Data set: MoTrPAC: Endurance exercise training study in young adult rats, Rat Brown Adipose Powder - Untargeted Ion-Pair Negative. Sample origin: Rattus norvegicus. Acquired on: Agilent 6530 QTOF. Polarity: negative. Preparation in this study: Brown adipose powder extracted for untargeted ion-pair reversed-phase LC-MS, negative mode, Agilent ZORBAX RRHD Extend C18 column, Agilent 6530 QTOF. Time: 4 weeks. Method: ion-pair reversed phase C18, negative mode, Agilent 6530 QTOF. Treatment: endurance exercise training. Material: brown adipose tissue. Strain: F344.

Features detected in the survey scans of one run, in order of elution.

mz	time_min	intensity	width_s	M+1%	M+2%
593.552	17.15	2.6e3	5	-	-
1017.605	17.15	2.2e3	39	-	-
668.404	17.17	3.4e3	5	-	-
977.912	17.18	8.0e3	7	73	40
544.281	17.18	6.2e3	20	-	-
491.191	17.18	2.2e3	5	-	-
835.544	17.20	7.5e3	21	-	-
832.571	17.20	3.0e3	28	-	-
833.529	17.20	2.6e3	8	66	-
770.501	17.20	2.1e3	23	-	-
383.316	17.22	3.0e3	7	-	-
837.560	17.22	2.7e3	26	-	-
495.303	17.22	2.0e3	20	-	-
957.638	17.23	5.6e3	41	-	-
848.528	17.23	4.9e3	34	-	-
833.540	17.23	3.1e3	13	-	-
945.490	17.28	5.9e3	7	55	-
446.331	17.28	4.0e3	6	-	-
734.621	17.28	2.7e3	21	-	-
758.534	17.28	2.1e3	25	-	-
821.563	17.30	3.2e3	58	-	-
373.311	17.30	3.0e3	7	-	-
1030.466	17.30	2.5e3	6	54	-
747.569	17.30	2.2e3	49	-	-
606.380	17.32	7.6e3	6	37	-
684.397	17.32	7.1e3	7	45	-
621.400	17.32	5.3e3	7	46	-
885.614	17.32	4.6e3	36	-	-
706.378	17.32	2.4e3	6	-	-
860.595	17.32	2.3e3	20	-	-
705.574	17.33	5.3e3	24	-	-
781.550	17.33	2.5e3	14	-	-
860.547	17.33	2.3e3	23	-	-
746.614	17.35	2.5e3	28	71	-
858.576	17.37	2.7e3	20	-	-
817.571	17.37	2.3e3	42	-	-
941.609	17.37	2.3e3	32	-	-
472.347	17.38	7.1e3	7	35	-
774.529	17.38	3.3e3	10	-	-
390.001	17.38	2.3e3	79	-	-
895.569	17.40	2.5e3	9	-	-
841.565	17.40	2.2e3	11	-	-
297.280	17.41	9.8e3	7	20	-
751.545	17.41	2.6e3	51	-	-
780.550	17.43	5.1e3	13	-	-
798.531	17.43	2.7e3	21	-	-
877.581	17.43	2.4e3	6	-	-
879.574	17.45	5.7e3	7	-	-
1016.604	17.45	3.2e3	39	-	-
598.516	17.45	2.2e3	13	-	-
954.652	17.46	4.0e3	45	-	-
141.017	17.46	4.0e3	108	-	-
335.296	17.48	4.1e3	5	-	-
313.169	17.48	3.0e3	64	-	-
